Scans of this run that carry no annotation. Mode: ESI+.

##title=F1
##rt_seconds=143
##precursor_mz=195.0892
89.058 0.078
90.064 0.066
113.059 0.085
121.063 0.061
136.073 0.124
138.065 0.147
139.067 0.097
149.966 0.059
152.963 0.071
154.035 0.079
161.097 0.076
164.081 0.056
171.980 0.071
172.003 0.071
172.097 0.078
173.050 0.074
177.113 0.074
187.095 0.072
188.110 0.075
192.030 0.076
192.071 0.071
195.089 1.000
//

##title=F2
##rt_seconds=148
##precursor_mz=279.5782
118.038 0.153
124.992 0.265
142.999 0.158
169.050 0.234
170.992 0.200
185.081 0.257
186.085 0.218
194.040 0.177
201.003 0.283
204.084 0.161
209.083 0.158
210.038 0.174
220.073 0.257
233.072 0.210
241.039 0.164
243.124 0.200
259.065 0.582
262.142 0.236
268.070 1.000
269.074 0.268
272.084 0.169
277.072 0.499
//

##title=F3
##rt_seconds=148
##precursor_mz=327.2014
89.059 0.522
117.060 0.176
125.065 0.220
133.085 1.000
134.092 0.193
149.095 0.207
177.111 0.573
179.983 0.220
191.069 0.193
193.061 0.190
195.123 0.271
197.132 0.234
199.164 0.176
209.045 0.173
228.207 0.261
239.151 0.176
251.028 0.180
265.186 0.220
267.269 0.197
268.064 0.271
277.076 0.180
325.169 0.197
//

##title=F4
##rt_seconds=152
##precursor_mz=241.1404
97.063 0.546
99.043 0.509
109.068 0.537
109.099 0.621
111.085 0.454
123.074 0.417
141.066 0.500
158.986 0.389
165.124 0.398
172.091 0.694
172.125 0.583
175.962 0.398
183.142 0.417
196.173 0.417
197.133 0.657
200.015 0.629
200.082 0.491
207.140 0.509
213.071 0.602
219.056 0.556
220.081 0.491
241.141 1.000
//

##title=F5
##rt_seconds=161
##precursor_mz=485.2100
151.041 0.194
151.102 0.169
161.099 0.169
171.075 0.222
172.098 0.449
181.049 0.157
181.121 0.160
215.092 0.166
254.097 0.843
255.100 0.259
265.885 0.151
267.164 0.163
290.152 0.200
316.118 0.151
351.202 0.188
423.207 0.215
442.139 0.182
452.652 0.175
469.165 0.166
482.266 0.314
483.184 1.000
483.262 0.212
//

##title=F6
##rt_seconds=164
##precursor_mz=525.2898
199.000 0.049
210.113 0.056
219.105 0.057
228.160 0.063
232.960 0.051
245.063 0.048
265.154 0.047
267.155 0.073
279.123 0.047
280.159 0.048
282.985 0.044
283.158 0.067
285.103 0.048
296.169 0.074
326.171 0.052
337.105 0.045
352.995 0.063
481.744 0.047
487.254 0.047
508.570 0.054
523.216 0.059
525.290 1.000
//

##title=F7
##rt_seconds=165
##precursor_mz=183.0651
95.050 0.404
96.051 0.404
97.971 0.985
114.961 0.397
116.002 0.816
121.969 0.368
123.041 0.757
124.045 0.360
124.085 0.397
140.051 0.522
140.112 0.390
141.059 0.412
141.961 0.699
151.974 0.485
152.030 0.397
153.054 0.397
155.069 1.000
156.067 0.360
159.968 0.618
160.968 0.390
177.994 0.404
183.064 0.816
//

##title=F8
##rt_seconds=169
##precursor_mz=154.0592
85.062 0.050
96.092 0.065
113.966 0.051
119.052 0.044
121.044 0.061
123.049 0.145
124.091 0.106
127.033 0.121
127.054 0.088
128.035 0.065
130.025 0.061
140.993 0.101
141.029 0.076
141.053 0.099
142.010 0.077
142.048 0.040
154.059 1.000
//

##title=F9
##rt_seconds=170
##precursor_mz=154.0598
83.053 0.085
93.072 0.061
94.963 0.062
95.085 0.064
103.961 0.068
109.045 0.117
110.088 0.070
113.966 0.062
115.030 0.062
121.046 0.099
125.057 0.062
127.038 0.234
127.061 0.081
128.038 0.085
129.050 0.085
135.052 0.070
141.012 0.056
141.056 0.094
142.051 0.081
143.029 0.082
149.040 0.064
154.060 1.000
//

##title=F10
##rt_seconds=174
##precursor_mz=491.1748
85.025 0.427
129.056 0.462
152.061 0.497
163.078 0.476
181.050 0.462
185.078 1.000
211.068 0.648
247.090 0.510
268.094 0.545
278.991 0.365
293.099 0.497
307.106 0.490
307.154 0.441
308.114 0.427
313.151 0.524
331.107 0.421
331.147 0.372
340.096 0.400
363.110 0.441
409.102 0.435
453.188 0.427
473.158 0.455
//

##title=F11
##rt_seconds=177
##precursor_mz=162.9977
84.957 0.153
85.097 0.147
97.972 0.159
97.994 0.168
98.976 0.117
102.092 0.057
105.030 0.156
109.030 0.045
120.988 0.147
121.978 0.156
127.054 0.144
136.076 0.150
139.981 1.000
143.052 0.189
143.997 0.147
148.048 0.126
149.977 0.144
152.057 0.216
152.079 0.180
162.998 0.347
//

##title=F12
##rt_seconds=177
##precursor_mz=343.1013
85.064 0.180
97.028 0.183
105.035 0.172
109.030 0.166
142.031 0.207
163.066 0.177
167.076 0.163
177.095 0.323
181.047 1.000
199.063 0.163
266.171 0.195
270.064 0.175
277.042 0.201
280.115 0.169
283.271 0.216
292.096 0.192
301.025 0.172
305.103 0.180
323.183 0.175
325.097 0.175
327.255 0.175
341.197 0.169
//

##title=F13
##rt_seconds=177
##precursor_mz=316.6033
98.976 0.665
120.056 0.383
142.999 0.416
146.066 0.423
149.057 0.423
150.068 0.429
167.071 0.570
181.043 0.477
199.138 0.429
209.043 0.456
229.034 0.456
232.134 0.436
249.112 0.570
266.047 0.416
269.083 0.477
271.049 0.409
285.159 0.383
296.091 0.483
297.095 0.429
305.098 1.000
305.141 0.456
314.105 0.429
//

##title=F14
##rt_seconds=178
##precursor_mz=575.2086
161.094 0.097
182.056 0.099
245.146 0.135
247.033 0.101
249.110 0.198
250.111 0.130
284.001 0.097
337.176 0.108
343.694 0.113
355.092 0.104
364.159 0.120
371.132 0.118
430.189 0.109
443.166 0.135
465.122 0.111
501.147 0.104
506.659 0.101
538.128 0.115
547.336 0.104
568.719 0.113
572.317 0.125
575.208 1.000
//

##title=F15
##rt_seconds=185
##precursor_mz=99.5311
79.018 0.463
88.023 0.810
97.006 0.331
97.030 1.000
//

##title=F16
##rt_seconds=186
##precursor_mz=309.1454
89.060 0.091
90.978 0.091
95.083 0.069
109.001 0.081
123.088 0.080
139.054 0.094
151.034 0.072
169.045 0.124
177.114 0.090
181.087 0.073
187.140 0.077
199.035 0.130
200.094 0.079
211.168 0.075
233.151 0.070
233.196 0.077
238.079 0.070
266.152 0.101
267.116 0.083
307.111 0.156
307.165 0.091
309.147 1.000
//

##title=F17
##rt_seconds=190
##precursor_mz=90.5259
76.514 0.236
79.017 0.836
79.122 0.086
81.516 0.168
88.024 1.000
88.146 0.114
88.523 0.245
90.524 0.459
//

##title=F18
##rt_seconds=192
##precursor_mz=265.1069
117.072 0.467
121.060 0.435
145.073 1.000
155.062 0.549
159.079 0.541
161.081 0.541
167.071 0.508
173.061 0.533
175.040 0.541
185.027 0.475
189.058 0.508
190.063 0.516
191.104 0.492
205.082 0.811
220.099 0.475
226.098 0.467
229.139 0.500
229.160 0.467
247.177 0.435
248.154 0.443
263.114 0.483
265.104 0.483
//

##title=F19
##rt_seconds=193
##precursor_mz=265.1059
89.040 0.650
109.105 1.000
114.969 0.508
129.088 0.466
131.145 0.533
135.051 0.550
146.969 0.475
190.072 0.575
191.070 0.433
193.077 0.425
205.086 0.508
205.125 0.675
209.118 0.491
210.121 0.516
213.042 0.433
218.042 0.550
218.108 0.458
231.006 0.525
231.105 0.441
249.106 0.541
249.145 0.541
259.041 0.425
//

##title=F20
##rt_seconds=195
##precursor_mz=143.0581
84.957 0.269
88.022 0.450
98.970 0.319
104.011 0.225
114.943 0.413
115.039 0.356
115.977 0.219
116.973 0.269
123.969 0.312
124.987 0.281
125.093 1.000
125.984 0.256
126.096 0.275
128.062 0.156
134.056 0.206
139.009 0.275
141.051 0.331
143.056 0.337
//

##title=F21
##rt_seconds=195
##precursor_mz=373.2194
89.061 0.329
116.076 0.316
133.105 0.422
137.059 0.262
165.023 0.382
166.093 0.280
179.068 0.289
185.116 0.284
188.100 0.729
190.083 0.271
211.169 1.000
243.061 0.276
249.872 0.280
250.158 0.338
274.048 0.316
275.993 0.320
287.105 0.302
297.197 0.324
299.096 0.267
319.083 0.280
329.099 0.284
348.175 0.284
//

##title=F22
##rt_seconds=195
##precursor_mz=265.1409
91.053 0.173
134.096 0.194
166.062 0.173
173.059 0.204
176.080 0.208
178.125 0.208
179.013 0.221
182.990 0.166
198.045 0.201
202.072 0.180
207.105 0.239
207.142 0.197
209.116 0.228
217.067 0.211
217.079 0.180
218.091 0.214
229.090 0.204
229.117 0.170
234.104 0.183
243.098 0.197
249.021 0.170
265.141 1.000
//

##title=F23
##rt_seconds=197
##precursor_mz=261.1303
118.964 0.112
135.113 0.117
143.111 0.148
143.997 0.133
145.137 0.138
158.085 0.124
182.975 0.114
183.136 0.119
188.022 0.152
198.045 0.112
201.059 0.119
202.112 0.114
203.046 0.250
207.141 0.150
209.113 0.133
209.171 0.150
221.117 0.124
234.031 0.119
242.167 0.314
244.058 0.131
254.120 0.112
261.130 1.000
//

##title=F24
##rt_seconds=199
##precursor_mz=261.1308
83.048 0.118
85.027 0.112
93.070 0.092
109.086 0.172
121.095 0.112
162.011 0.097
178.998 0.125
183.131 0.110
189.090 0.133
189.112 0.116
200.203 0.110
201.045 0.097
209.157 0.097
220.182 0.112
224.078 0.120
237.068 0.138
239.086 0.133
244.021 0.095
244.158 0.120
245.122 0.129
249.084 0.116
261.131 1.000
//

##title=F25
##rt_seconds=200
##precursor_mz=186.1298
77.007 0.400
84.957 0.440
89.043 0.392
99.060 0.472
116.000 0.352
126.061 0.368
127.097 0.416
138.982 0.368
143.081 0.304
143.957 0.312
149.098 0.288
162.103 0.408
162.937 0.368
162.998 0.600
163.113 0.656
165.106 0.472
167.102 0.352
169.053 0.448
179.037 0.328
181.947 0.408
184.098 0.536
186.128 1.000
//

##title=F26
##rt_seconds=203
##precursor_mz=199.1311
96.967 0.073
97.990 0.069
99.986 0.055
107.053 0.103
116.948 0.065
119.000 0.085
139.076 0.076
139.114 0.095
148.060 0.075
156.077 0.092
156.133 0.235
158.982 0.098
163.031 0.067
171.125 0.072
177.981 0.072
178.084 0.119
179.099 0.092
180.982 0.079
181.084 0.059
183.148 0.294
183.193 0.057
199.132 1.000
//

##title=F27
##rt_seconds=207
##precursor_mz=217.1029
83.085 0.222
99.047 0.085
105.031 0.088
116.001 0.180
116.061 0.170
122.092 0.147
131.970 0.131
139.115 0.209
155.111 0.121
156.971 0.160
168.074 0.127
177.055 0.134
179.077 0.163
181.088 0.141
188.971 0.114
191.027 0.147
194.946 0.297
195.096 0.177
199.042 0.137
199.126 0.209
205.099 0.121
217.102 1.000
//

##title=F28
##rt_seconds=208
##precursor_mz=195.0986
101.094 0.179
108.972 0.252
123.984 0.195
131.950 0.195
133.064 0.149
136.072 0.061
149.104 0.179
152.069 0.023
152.960 0.176
158.017 0.115
161.061 0.080
170.906 0.153
171.962 0.214
173.010 0.122
177.032 0.160
180.081 0.267
185.046 0.195
185.076 0.233
195.099 1.000
//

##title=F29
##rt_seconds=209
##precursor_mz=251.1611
84.014 0.231
101.096 0.253
133.085 0.321
159.116 0.240
190.160 0.213
191.107 0.258
193.083 0.204
197.115 0.190
211.018 0.199
218.165 0.281
221.798 0.213
223.020 0.253
224.063 0.253
224.191 0.208
231.117 0.253
233.147 0.213
235.179 0.217
236.156 0.213
240.009 0.267
240.067 0.262
247.075 0.262
251.164 1.000
//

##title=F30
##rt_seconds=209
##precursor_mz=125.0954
83.084 0.329
84.962 0.315
97.105 0.384
101.989 0.217
107.088 0.552
108.926 0.161
120.983 0.405
125.095 1.000
//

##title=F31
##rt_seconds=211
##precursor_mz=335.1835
99.044 0.369
106.065 0.376
120.075 0.369
141.092 0.383
150.065 0.369
153.049 0.376
161.102 0.362
167.002 0.418
221.077 0.418
227.208 0.390
230.091 0.418
232.086 0.503
237.043 0.546
241.055 0.454
249.133 0.369
265.095 0.418
268.157 0.433
270.114 0.383
270.143 0.489
306.149 0.447
323.154 0.397
335.182 1.000
//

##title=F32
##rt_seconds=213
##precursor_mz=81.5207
79.018 1.000
//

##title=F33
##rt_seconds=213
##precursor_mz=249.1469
97.063 0.162
118.999 0.172
159.049 0.185
160.117 0.158
163.086 0.151
172.091 0.155
172.117 0.182
188.115 0.215
191.025 0.165
194.096 0.195
201.141 0.172
202.166 0.205
203.128 0.151
226.143 0.172
227.064 0.222
227.133 0.178
228.165 0.182
232.089 0.236
234.065 0.195
236.129 0.195
238.045 0.195
249.148 1.000
//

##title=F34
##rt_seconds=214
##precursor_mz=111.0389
78.007 0.557
79.014 0.160
87.005 0.557
88.023 0.500
90.013 0.311
96.008 0.576
97.029 1.000
99.012 0.708
99.968 0.528
108.020 0.330
108.964 0.490
//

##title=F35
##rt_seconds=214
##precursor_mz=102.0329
79.018 1.000
84.960 0.106
88.023 0.733
88.997 0.052
91.001 0.100
91.027 0.108
97.028 0.403
98.027 0.194
100.032 0.146
//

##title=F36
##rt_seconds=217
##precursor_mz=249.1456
87.052 0.583
133.062 0.381
143.078 0.245
145.052 0.468
151.034 0.288
152.081 0.252
159.064 0.374
166.984 0.432
169.017 0.295
190.127 0.302
191.019 0.324
206.923 0.345
212.057 0.360
215.154 0.360
221.088 0.403
225.044 0.273
227.997 0.345
232.078 0.468
233.114 0.331
234.086 0.324
236.113 0.540
249.144 1.000
//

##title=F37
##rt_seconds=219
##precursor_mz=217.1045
95.083 0.360
109.095 0.396
113.987 0.396
115.078 0.353
116.931 0.475
122.986 0.245
133.889 0.036
147.065 0.475
157.992 0.338
170.112 0.432
170.192 0.079
176.929 0.331
189.103 0.072
195.046 0.367
198.104 0.209
199.141 0.374
209.068 0.338
210.035 0.374
217.105 1.000
//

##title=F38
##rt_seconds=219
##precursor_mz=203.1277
95.050 0.441
101.060 0.496
121.093 0.378
130.063 0.369
130.085 0.450
135.081 0.396
139.111 0.369
143.995 0.522
144.994 0.369
163.007 0.514
179.000 0.567
180.012 0.487
180.063 0.676
180.998 0.387
183.015 0.369
185.115 0.712
186.178 0.369
187.140 0.414
188.071 0.478
192.090 0.595
193.083 0.567
203.130 1.000
//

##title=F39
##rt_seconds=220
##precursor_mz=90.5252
76.939 0.293
79.017 0.500
87.000 0.258
88.021 1.000
88.079 0.101
//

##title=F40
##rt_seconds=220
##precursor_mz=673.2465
110.039 0.417
123.041 0.312
163.073 0.307
164.077 0.302
180.840 0.344
181.050 0.812
181.094 0.297
221.115 0.302
283.122 0.292
284.014 0.323
286.082 0.297
313.091 0.432
331.146 0.365
332.922 0.297
337.085 0.401
343.107 1.000
357.128 0.292
365.188 0.557
538.105 0.323
584.828 0.349
664.323 0.328
671.233 0.297
//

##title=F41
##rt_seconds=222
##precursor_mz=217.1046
101.060 0.182
127.094 0.185
129.982 0.149
144.112 0.193
146.042 0.155
151.981 0.166
157.119 0.117
164.075 0.084
173.013 0.144
173.091 0.122
179.043 0.101
196.089 0.122
199.068 0.041
199.102 0.076
200.175 0.136
201.113 0.158
206.057 0.133
211.062 0.114
217.104 1.000
//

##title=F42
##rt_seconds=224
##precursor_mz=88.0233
87.004 1.000
//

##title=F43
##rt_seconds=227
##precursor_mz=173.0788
87.043 0.297
88.012 0.240
95.093 0.392
109.101 0.310
113.095 0.361
125.094 0.323
128.018 0.342
133.076 0.272
137.095 0.272
139.111 0.279
149.066 0.297
150.017 0.234
150.946 0.240
153.953 0.437
155.001 0.209
155.113 0.190
161.052 0.374
167.957 0.329
170.069 0.342
173.080 1.000
//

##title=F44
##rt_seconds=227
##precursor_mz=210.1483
86.956 0.552
89.063 0.562
107.090 0.476
117.090 0.667
125.094 0.467
126.862 0.505
127.079 0.533
127.113 0.562
133.104 0.428
133.966 0.571
145.107 0.571
150.067 0.457
151.115 0.609
155.061 0.514
161.087 0.552
167.978 0.619
168.073 0.514
185.990 0.590
195.122 0.457
196.096 0.667
199.097 0.438
210.148 1.000
//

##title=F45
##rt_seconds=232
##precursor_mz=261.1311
109.099 0.223
131.049 0.180
133.108 0.236
178.995 0.185
189.161 0.159
192.970 0.232
203.035 0.210
207.118 0.271
216.059 0.159
217.083 0.197
225.077 0.215
225.151 0.167
227.094 0.258
238.073 0.197
241.067 0.292
242.093 0.245
243.031 0.210
243.125 0.245
251.119 0.236
254.131 0.240
259.083 0.219
261.132 1.000
//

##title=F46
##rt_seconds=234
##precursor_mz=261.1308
125.023 0.074
143.995 0.086
152.106 0.070
176.005 0.065
178.977 0.077
180.018 0.068
181.052 0.091
184.098 0.088
194.908 0.067
195.016 0.073
203.032 0.085
209.097 0.104
216.121 0.082
219.057 0.065
229.082 0.056
238.040 0.073
240.136 0.092
243.087 0.074
245.188 0.061
259.051 0.062
259.125 0.059
261.132 1.000
//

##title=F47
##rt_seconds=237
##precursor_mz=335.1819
120.082 0.210
137.066 0.169
155.025 0.213
166.089 0.219
184.066 0.248
197.026 0.189
218.086 0.172
219.083 0.184
219.173 0.586
221.118 0.195
240.188 0.184
251.100 0.160
262.048 0.163
264.128 0.178
280.092 0.195
281.104 0.198
281.197 0.172
287.150 0.184
305.183 0.201
314.167 0.160
333.197 0.184
335.180 1.000
//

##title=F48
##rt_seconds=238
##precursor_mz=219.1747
85.098 0.244
112.954 0.280
127.032 0.275
127.108 0.254
144.100 0.233
149.056 0.306
161.142 0.218
161.989 0.295
162.093 0.301
175.036 0.306
176.087 0.321
177.056 0.326
179.075 0.321
199.063 0.218
201.080 0.399
201.147 0.259
203.106 0.285
203.149 0.212
204.152 0.321
207.072 0.311
209.037 0.218
219.176 1.000
//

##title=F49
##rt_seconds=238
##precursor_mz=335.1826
121.104 0.124
134.103 0.169
153.093 0.121
165.126 0.135
182.051 0.138
190.040 0.119
207.129 0.119
218.013 0.124
219.054 0.128
219.174 0.126
237.080 0.131
237.111 0.131
247.087 0.138
248.016 0.119
265.099 0.143
269.105 0.135
289.094 0.133
301.186 0.150
319.288 0.121
333.154 0.147
333.190 0.200
335.183 1.000
//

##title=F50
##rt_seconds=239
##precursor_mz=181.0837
97.970 0.404
97.988 0.395
113.964 0.404
128.994 0.661
129.068 0.321
138.055 0.468
140.037 0.477
141.965 0.624
149.059 0.495
153.130 0.321
156.136 0.587
157.931 0.596
157.995 0.514
158.964 0.202
158.984 0.413
159.067 0.440
159.968 1.000
160.074 0.486
164.089 0.138
169.048 0.449
//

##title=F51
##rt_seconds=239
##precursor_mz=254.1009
87.043 0.210
89.061 0.206
119.089 0.252
131.091 0.243
139.041 0.196
153.086 0.196
155.110 0.229
163.112 0.173
172.099 1.000
173.121 0.290
191.061 0.178
197.149 0.262
203.075 0.220
207.155 0.252
209.106 0.276
230.083 0.271
235.080 0.234
235.101 0.196
239.167 0.229
240.941 0.201
245.982 0.178
246.116 0.248
//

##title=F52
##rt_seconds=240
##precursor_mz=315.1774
99.050 0.509
105.046 0.566
125.059 0.604
132.108 0.538
149.060 1.000
186.934 0.453
189.109 0.462
202.130 0.500
205.120 0.557
213.092 0.594
216.177 0.453
224.139 0.538
225.101 0.500
241.102 0.585
254.042 0.490
270.111 0.453
277.179 0.651
282.109 0.576
295.123 0.453
295.196 0.462
299.156 0.481
307.125 0.585
//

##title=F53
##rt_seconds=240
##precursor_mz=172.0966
85.944 0.697
86.015 0.214
91.067 0.618
92.938 0.056
95.087 0.517
97.992 0.517
114.091 0.551
115.987 0.562
118.844 0.056
120.848 0.573
122.018 0.405
126.978 0.326
132.001 0.798
133.001 0.528
143.993 0.416
149.939 0.618
150.014 0.910
155.809 0.551
156.112 0.629
161.074 0.427
172.095 1.000
//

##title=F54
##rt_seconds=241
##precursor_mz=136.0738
95.023 0.279
98.984 0.245
114.032 0.116
126.133 0.197
136.076 1.000
//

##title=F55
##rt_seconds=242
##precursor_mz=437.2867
93.076 0.503
199.004 0.365
202.110 0.352
212.086 0.455
217.148 0.365
225.062 0.400
242.094 0.359
254.144 0.393
273.135 0.414
274.145 0.476
295.122 0.379
307.187 0.407
308.076 0.359
354.101 0.379
380.154 0.427
383.207 0.441
401.236 0.462
411.072 0.345
419.279 0.662
427.766 0.372
435.272 0.883
437.287 1.000
//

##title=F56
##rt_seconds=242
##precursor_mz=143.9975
84.960 1.000
92.031 0.163
102.969 0.469
104.010 0.694
108.084 0.592
121.963 0.561
122.020 0.949
125.019 0.439
125.096 0.510
125.987 0.408
142.074 0.582
144.000 0.500
//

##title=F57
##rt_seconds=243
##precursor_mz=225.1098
103.035 0.151
125.070 0.174
143.086 0.154
143.996 0.201
158.081 0.184
159.971 0.157
162.008 0.311
164.119 0.187
165.096 0.167
166.104 0.181
171.063 0.191
185.080 0.177
189.164 0.174
192.077 0.237
193.086 0.187
199.030 0.204
208.150 0.181
212.002 0.207
212.092 0.177
214.106 0.171
215.097 0.181
225.110 1.000
//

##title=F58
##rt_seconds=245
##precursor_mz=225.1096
84.958 0.233
136.089 0.233
140.051 0.213
141.017 0.277
143.079 0.213
144.000 0.269
158.046 0.261
159.986 0.209
163.003 0.241
164.119 0.225
165.091 0.213
167.109 0.249
169.126 0.241
178.013 0.349
188.105 0.229
198.091 0.249
202.079 0.225
209.074 0.213
214.108 0.221
214.127 0.249
215.123 0.281
225.110 1.000
//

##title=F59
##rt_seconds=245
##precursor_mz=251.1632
95.089 0.242
133.063 0.150
135.119 0.248
158.076 0.137
163.110 0.157
176.053 0.199
185.093 0.154
186.934 0.137
203.024 0.183
203.095 0.167
204.958 0.183
206.130 0.157
210.956 0.121
223.116 0.144
228.995 0.137
230.116 0.206
234.096 0.219
235.144 0.124
241.945 0.131
243.075 0.127
247.985 0.203
251.160 1.000
//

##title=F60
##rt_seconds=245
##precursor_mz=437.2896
95.012 0.224
121.102 0.177
138.025 0.173
141.064 0.259
184.110 0.224
186.114 0.241
215.149 0.262
234.121 0.211
247.169 0.194
261.178 0.211
283.172 0.197
301.113 0.184
321.185 0.275
355.270 0.197
357.402 0.197
368.973 0.187
400.114 0.241
403.242 0.184
417.280 0.238
421.747 0.235
435.273 0.265
437.289 1.000
//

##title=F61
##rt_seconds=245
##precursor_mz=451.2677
169.123 0.291
172.100 0.256
175.041 0.236
177.112 0.236
210.088 0.213
226.090 0.283
228.163 0.240
239.989 0.244
251.161 0.213
309.174 0.232
309.681 0.295
310.143 0.224
330.078 0.209
334.167 0.232
359.122 0.283
360.098 0.252
394.202 0.260
414.251 0.209
419.056 0.252
425.750 0.303
449.265 0.536
451.266 1.000
//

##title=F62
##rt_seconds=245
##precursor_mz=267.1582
112.996 0.662
149.137 0.944
167.087 0.662
170.071 0.704
172.102 0.831
179.179 0.718
186.114 0.704
190.021 0.549
195.084 0.831
207.080 0.718
211.054 0.620
218.108 0.887
219.069 0.620
225.116 0.563
234.992 0.521
237.114 0.634
240.041 0.620
243.100 0.634
247.109 1.000
256.084 0.789
263.041 0.549
267.161 1.000
//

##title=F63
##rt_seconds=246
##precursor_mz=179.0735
101.952 0.468
135.024 0.293
139.041 0.642
148.061 0.321
160.999 0.367
161.060 1.000
162.065 0.376
163.135 0.303
167.066 0.339
168.052 0.459
169.067 0.578
177.064 0.404
179.073 0.697
//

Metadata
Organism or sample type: Homo sapiens
Acquired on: maXis
Preparation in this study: Skin swabs extracted; C18 reversed-phase LC-MS/MS, positive mode, maXis qTOF.
Run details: material: skin swab; method: C18 reversed-phase, positive mode, maXis
Project: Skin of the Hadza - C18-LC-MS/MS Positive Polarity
